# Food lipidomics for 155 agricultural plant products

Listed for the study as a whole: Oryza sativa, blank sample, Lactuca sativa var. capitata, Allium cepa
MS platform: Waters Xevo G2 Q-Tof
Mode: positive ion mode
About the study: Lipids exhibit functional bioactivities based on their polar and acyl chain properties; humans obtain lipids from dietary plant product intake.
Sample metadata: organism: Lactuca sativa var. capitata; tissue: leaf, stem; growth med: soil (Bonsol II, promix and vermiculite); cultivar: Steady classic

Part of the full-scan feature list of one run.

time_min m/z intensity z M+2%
4.15 1514.1037 4.7e3 1 -
4.15 809.5932 3.1e3 - -
4.15 903.5560 1.7e3 - -
4.15 850.5929 1.6e3 - -
4.15 184.0723 1.6e3 - -
4.18 758.5648 1.7e6 1 12
4.18 716.5189 3.2e5 1 11
4.18 1474.0796 5.3e4 1 45
4.18 1432.0317 2.7e4 1 41
4.18 817.6234 2.3e3 - -
4.18 1499.0936 1.9e3 - -
4.22 796.5884 3.6e5 1 16
4.22 618.5143 2.1e4 - -
4.22 951.5776 1.8e4 - -
4.22 1495.0758 1.5e4 1 -
4.22 1500.0938 1.2e4 1 47
4.22 1538.1258 1.1e4 - -
4.22 599.5025 6.8e3 - -
4.22 335.2568 3.2e3 - -
4.22 905.5017 2.9e3 - -
4.22 339.2877 2.9e3 - -
4.22 920.5536 1.9e3 - -
4.25 784.5796 6.1e5 1 14
4.25 1542.1371 1.6e4 - -
4.25 1544.1468 6.4e3 - -
4.25 1447.0657 5.0e3 1 -
4.25 1570.1654 3.3e3 1 -
4.25 1458.0594 1.9e3 1 80
4.28 742.5347 4.8e4 1 -
4.28 706.5365 1.9e4 1 -
4.28 577.5165 1.0e4 1 -
4.28 746.5655 9.0e3 1 -
4.28 1568.1554 8.2e3 - -
4.28 579.5287 5.4e3 - -
4.28 1526.1112 3.5e3 1 -
4.28 690.5065 2.1e3 - -
4.32 936.6560 5.3e4 - -
4.32 706.5298 8.2e3 - -
4.32 613.4780 3.6e3 - -
4.32 923.5144 2.8e3 1 -
4.36 430.3769 2.2e4 - -
4.36 732.5510 1.1e4 - -
4.36 429.3708 1.1e4 - -
4.36 551.4211 4.4e3 1 -
4.36 925.5272 3.9e3 - -
4.36 814.6096 2.8e3 - -
4.36 603.5330 2.7e3 - -
4.36 826.5891 2.0e3 1 -
4.39 772.5880 1.3e5 - -
4.39 810.5967 2.7e4 1 19
4.39 593.5126 1.3e4 - -
4.39 734.5625 9.1e3 - -
4.39 313.2714 6.2e3 - -
4.39 337.2733 3.8e3 1 -
4.39 755.5633 2.1e3 - -
4.43 962.6732 4.9e4 1 -
4.43 621.5341 2.0e3 - -
4.46 907.5176 4.0e5 1 40
4.46 798.6044 1.3e5 1 17
4.46 619.5268 1.5e4 - -
4.46 718.5346 7.0e3 1 -
4.46 601.5182 4.1e3 - -
4.46 569.4298 3.6e3 1 -
4.46 339.2862 3.1e3 - -
4.46 840.6347 3.0e3 1 -
4.46 719.5268 2.8e3 - -
4.46 905.5177 2.5e3 - -
4.50 569.4343 4.5e3 1 -
4.50 568.4264 3.1e3 - -
4.53 760.5806 2.3e5 1 13
4.56 632.5227 5.7e4 1 -
4.56 967.5405 1.0e4 1 38
4.56 615.4968 7.8e3 - -
4.56 963.5795 7.1e3 1 -
4.56 896.6773 2.5e3 1 -
4.60 744.5524 1.2e4 1 -
4.60 825.6272 1.9e3 - -
4.63 786.5968 2.1e5 1 14
4.63 781.5556 2.3e3 - -
4.63 844.6528 1.8e3 - -
4.66 770.5667 6.5e3 1 -
4.66 889.5074 5.4e3 1 35
4.66 595.5266 4.0e3 - -
4.68 774.6045 2.8e4 1 12
4.68 812.6127 1.8e4 1 -
4.68 537.5325 8.9e3 - -
4.68 779.5593 2.4e3 - -
4.71 907.5184 9.3e4 1 44
4.71 569.4344 2.2e3 - -
4.71 781.5677 1.8e3 - -
4.71 965.6843 1.8e3 - -
4.71 568.4291 1.7e3 - -
4.74 906.5156 2.2e3 - -
4.78 608.5232 5.5e4 1 10
4.78 800.6226 2.2e4 1 13
4.78 592.5007 3.4e3 - -
4.78 313.2743 2.3e3 - -
4.78 622.5450 1.7e3 - -
4.82 816.6541 4.6e4 1 -
4.82 842.6767 5.7e3 - -
4.82 337.2740 5.7e3 - -
4.82 573.4870 4.4e3 1 -
4.82 429.3730 4.3e3 - -
4.82 409.3845 3.2e3 - -
4.85 634.5402 1.2e5 1 11
4.85 618.5169 5.7e3 - -
4.85 596.5238 3.7e3 - -
4.85 570.4399 2.1e3 1 -
4.89 599.5014 1.1e4 1 -
4.92 891.5279 5.9e4 1 39
4.92 423.4194 2.9e3 - -
4.92 949.5843 2.7e3 1 -
4.92 895.5337 1.9e3 - -
4.94 890.5205 9.1e3 - -
4.94 903.5649 2.8e3 1 -
4.98 788.6148 2.4e4 1 13
5.03 830.6707 1.2e4 1 -
5.03 909.5354 9.5e3 1 33
5.03 816.6415 1.7e3 - -
5.06 610.5391 2.2e5 1 10
5.06 663.4532 3.2e4 1 10
5.06 313.2734 2.2e4 1 -
5.06 337.2738 1.4e4 - -
5.06 593.5127 1.1e4 - -
5.06 680.4800 9.8e3 1 -
5.06 772.5880 6.3e3 1 -
5.06 721.5078 4.7e3 1 -
5.06 651.5654 4.3e3 - -
5.06 551.4247 3.9e3 - -
5.06 616.4977 3.4e3 1 -
5.06 624.5523 1.7e3 - -
5.09 925.5335 3.3e3 1 -
5.12 575.5026 3.3e4 1 -
5.12 409.3831 6.5e3 - -
5.12 814.6314 6.0e3 1 -
5.14 885.5507 5.1e4 1 21
5.14 636.5555 4.8e4 - -
5.14 638.5653 5.6e3 - -
5.14 601.5199 2.6e3 - -
5.14 554.4443 2.5e3 - -
5.18 654.6019 2.4e4 1 -
5.21 895.3968 3.3e3 - -
5.21 1340.8123 2.1e3 2 -
5.23 893.5416 7.0e5 1 37
5.26 892.5347 8.8e4 - -
5.26 570.4424 7.8e3 1 9
5.26 937.5351 4.2e3 1 -
5.28 844.6870 4.0e4 1 15
5.28 682.6339 4.6e3 - -
5.28 891.5358 3.6e3 - -
5.28 909.5299 2.4e3 1 -
5.31 1018.7411 9.8e3 - -
5.31 907.5250 4.5e3 - -
5.33 552.4314 3.6e4 1 14
5.33 788.6165 3.1e3 - -
5.33 786.6017 2.9e3 1 -
5.33 887.5569 2.7e3 - -
5.33 814.6302 2.7e3 - -
5.33 952.5862 1.8e3 - -
5.36 953.5649 2.3e4 1 39
5.36 760.5861 2.7e3 1 10
5.36 759.5734 2.2e3 - -
5.36 657.6189 2.1e3 - -
5.36 932.6077 1.6e3 - -
5.38 612.5550 2.3e4 1 -
5.38 429.3691 4.9e3 - -
5.38 760.5827 2.5e3 - -
5.41 638.6047 1.9e4 1 -
5.44 535.4290 2.5e4 1 8
5.44 784.6577 9.5e3 1 -
5.44 668.6177 8.7e3 - -
5.44 758.5688 4.5e3 - -
5.44 451.4496 3.2e3 - -
5.44 551.4244 3.0e3 - -
5.44 577.5180 2.9e3 1 -
5.47 749.6223 1.5e4 1 20
5.47 766.6476 1.7e3 - -
5.50 858.7031 6.7e3 - -
5.50 841.6731 5.3e3 - -
5.50 1044.7638 4.2e3 - -
5.50 784.5807 2.1e3 - -
5.52 800.6171 2.3e4 1 16
5.52 852.6736 6.9e3 1 -
5.52 991.6190 1.9e3 1 -
5.52 903.5693 1.8e3 - -
5.55 893.5443 2.1e5 1 41
5.55 638.5728 1.2e4 - -
5.55 951.5927 1.9e3 1 -
5.58 892.5383 1.5e4 - -
5.58 829.6997 2.8e3 1 -
5.60 866.6853 2.2e3 - -
5.60 1533.1662 1.7e3 1 -
5.62 640.6240 7.4e3 - -
5.62 670.6360 2.3e3 - -
5.62 603.5357 2.1e3 - -
5.62 593.5970 2.1e3 - -
5.63 1575.1817 4.4e3 1 74
5.65 854.6873 6.8e4 1 19
5.65 652.6222 5.1e3 1 -
5.65 915.5576 2.8e3 1 -
5.65 708.6499 1.8e3 - -
5.68 682.6345 1.7e5 1 13
5.68 1365.2716 4.3e3 - -
5.68 991.6174 2.3e3 - -
5.68 828.6688 1.6e3 - -
5.68 709.6535 1.6e3 - -
5.70 869.7099 3.4e3 - -
5.70 978.7536 2.6e3 - -
5.70 898.6960 2.1e3 1 -
5.70 704.6165 2.1e3 - -
5.70 740.6918 2.1e3 - -
5.70 714.5107 1.7e3 - -
5.72 782.5594 2.7e3 - -
5.75 872.7167 2.7e4 1 15
5.75 826.6300 7.6e3 1 -
5.75 816.6517 7.3e3 1 11
5.75 827.6337 2.9e3 - -
5.75 710.6680 2.6e3 1 -
5.77 1046.7735 3.2e4 1 27
5.77 887.5685 5.2e3 1 20
5.77 1051.7321 3.9e3 - -
5.79 869.5577 1.6e4 1 -
5.79 814.6303 4.9e3 1 -
5.79 782.5714 2.7e3 - -
5.79 857.6945 2.2e3 - -
5.82 854.6847 2.9e4 - -
5.82 1052.7734 1.3e4 1 29
5.82 1026.7773 2.5e3 - -
5.85 684.6491 3.1e4 1 12
5.85 831.6891 1.1e4 - -
5.88 701.5730 1.9e3 1 -
5.91 666.6382 8.0e4 1 -
5.91 868.6943 1.1e4 1 -
5.95 856.7012 1.7e5 1 19
5.95 696.6499 1.5e4 - -
5.95 1046.7864 1.5e4 1 -
5.95 798.6398 8.5e3 - -
5.95 397.3810 6.3e3 - -
5.95 425.2881 3.4e3 - -
5.95 861.6584 1.9e3 - -
5.95 759.5759 1.7e3 - -
6.01 818.6841 2.4e4 1 -
6.01 747.6054 6.6e3 1 -
6.01 882.7156 6.4e3 1 -
6.01 783.6467 4.5e3 1 -
6.01 1073.8013 3.4e3 - -
6.03 828.6459 5.1e4 1 -
6.03 830.6789 3.6e4 1 -
6.03 1002.7800 3.8e3 - -
6.03 383.3679 3.5e3 - -
6.08 871.5707 1.0e6 1 18
6.08 871.8974 6.5e3 - -
6.08 871.9535 1.8e3 - -
6.08 593.2743 1.6e3 - -
6.11 668.6541 1.7e4 1 -
6.11 844.6992 1.4e4 1 14
6.11 1054.7942 2.9e3 - -
6.14 1022.7829 7.3e3 - -
6.14 568.4258 6.0e3 - -
6.14 1024.7918 1.6e3 - -
6.18 832.6995 1.1e5 1 19
6.18 710.6626 4.0e4 1 -
6.18 397.3812 1.4e4 1 -
6.18 569.4331 1.1e4 1 -
6.18 782.6428 7.7e3 - -
6.18 401.2909 4.8e3 1 -
6.18 680.6543 4.6e3 - -
6.18 165.1288 2.6e3 - -
6.18 690.5057 1.7e3 - -
6.21 1048.8007 3.1e4 1 23
6.21 507.4747 2.3e3 1 -
6.21 714.5006 2.0e3 - -
6.25 870.6924 1.7e4 1 -
6.25 842.6630 4.2e3 1 -
6.25 872.7185 2.6e3 - -
6.28 858.7151 3.8e4 1 18
6.28 1074.8075 4.5e3 - -
6.33 1030.7919 4.6e3 1 -
6.35 884.7338 2.8e3 1 23
6.35 603.5663 2.3e3 1 -
6.36 712.6827 4.8e3 1 -
6.39 1029.7545 2.2e3 - -
6.39 782.5654 1.7e3 - -
6.39 535.4279 1.6e3 - -
6.42 553.4385 3.8e4 1 8
6.42 1024.8000 3.4e4 1 24
6.42 694.6709 1.0e4 - -
6.46 552.4311 1.2e4 - -
6.48 1050.8173 7.3e3 1 24
6.51 856.6765 1.7e3 1 -
6.52 829.7045 4.0e3 1 14
6.52 782.6407 2.8e3 1 -
6.52 694.6413 2.0e3 1 -
6.54 694.6323 1.8e3 1 -
6.55 872.7198 2.7e3 1 18
6.58 517.4964 4.7e3 1 -
6.59 696.6837 2.6e3 - -
6.59 1032.8067 2.0e3 1 23
6.62 860.7318 6.9e3 1 15
6.62 1462.9727 2.1e3 - -
6.62 544.5449 1.7e3 - -
6.62 566.4443 1.7e3 - -
6.64 552.4297 1.7e3 - -
6.65 605.5856 4.0e3 1 -
6.66 622.6107 3.2e3 1 -
6.66 738.6959 2.3e3 - -
6.66 1058.8189 1.7e3 1 18
6.68 886.7541 2.2e3 1 -
6.68 714.5046 1.7e3 - -
6.68 886.7425 2.5e3 - -
6.69 536.5107 4.3e3 1 -
6.70 552.5335 3.4e3 - -
6.71 535.5070 1.1e4 - -
6.74 553.5370 1.6e3 - -
6.77 870.6903 2.1e3 - -
6.80 1052.8318 3.8e3 - -
6.81 872.6987 2.0e3 1 -
6.82 1053.8359 2.3e3 1 -
6.82 553.4365 1.6e3 - -
6.84 1464.9829 2.3e3 1 -
6.86 1034.8192 2.4e3 1 -
6.89 864.6289 1.7e4 1 27
6.96 1464.9859 1.7e3 - -
7.00 580.4600 3.0e3 1 14
7.01 722.6659 4.0e3 1 17
7.04 766.6486 2.3e4 1 -
7.04 855.5183 7.4e3 - -
7.04 857.5200 7.2e3 1 11
7.05 749.6221 4.5e3 - -
7.05 748.6148 4.4e3 - -
7.07 1010.8205 1.8e3 - -
7.07 888.7621 1.7e3 - -
7.09 853.6816 7.5e3 - -
7.09 197.0811 5.7e3 - -
7.10 812.6538 4.5e4 1 21
7.10 795.6270 8.0e3 1 20
7.10 854.6887 6.6e3 1 -
7.10 903.5325 3.1e3 - -
7.11 901.5260 2.7e3 1 -
7.11 576.5707 1.8e3 - -
7.12 545.5290 3.6e3 1 -
7.13 768.6646 8.6e3 1 15
7.13 859.5374 3.6e3 - -
7.15 751.6354 2.5e3 - -
7.15 858.5370 1.9e3 - -
7.16 890.7220 2.7e4 1 21
7.16 931.7500 2.4e3 - -
7.16 750.6274 2.3e3 - -
7.19 932.7647 2.2e3 - -
7.20 564.5417 5.7e3 - -
7.22 580.5651 4.1e3 - -
7.23 535.4281 1.1e4 - -
7.23 594.4774 4.9e3 1 -
7.25 563.5383 1.3e4 - -
7.26 840.7057 1.7e3 - -
7.33 866.7228 5.3e3 1 -
7.34 872.5807 2.4e3 - -
7.40 816.7052 2.1e3 - -
7.42 892.7377 1.3e5 1 22
7.42 933.7660 1.2e4 1 -
7.42 578.5844 3.6e3 1 -
7.44 690.5065 2.0e3 1 -
7.44 897.6961 1.9e3 1 -
7.44 921.7688 1.6e3 - -
7.48 928.7908 3.1e3 1 -
7.48 872.5757 1.9e3 - -
7.49 714.5006 1.7e3 - -
7.52 829.7047 2.0e3 1 21
7.52 534.4205 1.8e3 - -
7.53 916.7949 7.3e3 1 19
7.53 842.7217 5.4e3 1 -
7.57 536.4356 7.8e4 - -
7.57 537.4420 7.7e4 1 8
7.57 1181.7925 2.9e3 1 -
7.57 1008.8458 1.8e3 - -
7.58 444.3736 2.1e3 - -
7.58 714.5052 1.8e3 - -
7.60 535.4286 1.4e4 - -
7.60 581.4338 1.2e4 1 10
7.60 149.9308 1.6e3 - -
7.62 553.4394 6.0e3 1 10
7.64 792.7038 2.3e3 - -
7.66 868.7384 2.5e4 1 16
7.66 654.6194 2.2e3 1 -
7.68 935.7810 1.6e4 1 -
7.68 910.7701 1.8e3 1 -
7.70 894.7534 1.9e5 1 23
7.70 897.7608 9.5e3 1 -
7.70 899.7127 3.1e3 1 17
7.70 922.7778 2.1e3 1 26
7.70 1010.8427 2.1e3 1 31
7.70 964.7947 1.7e3 - -
7.74 856.7382 3.9e3 1 12
7.77 994.8583 2.8e3 - -
7.79 844.7406 5.4e3 1 -
7.79 920.7709 1.6e3 1 -
7.81 706.6430 1.7e3 1 -
7.83 766.6484 3.4e5 1 18
7.83 857.5203 1.6e4 1 -
7.83 855.5204 1.5e4 1 -
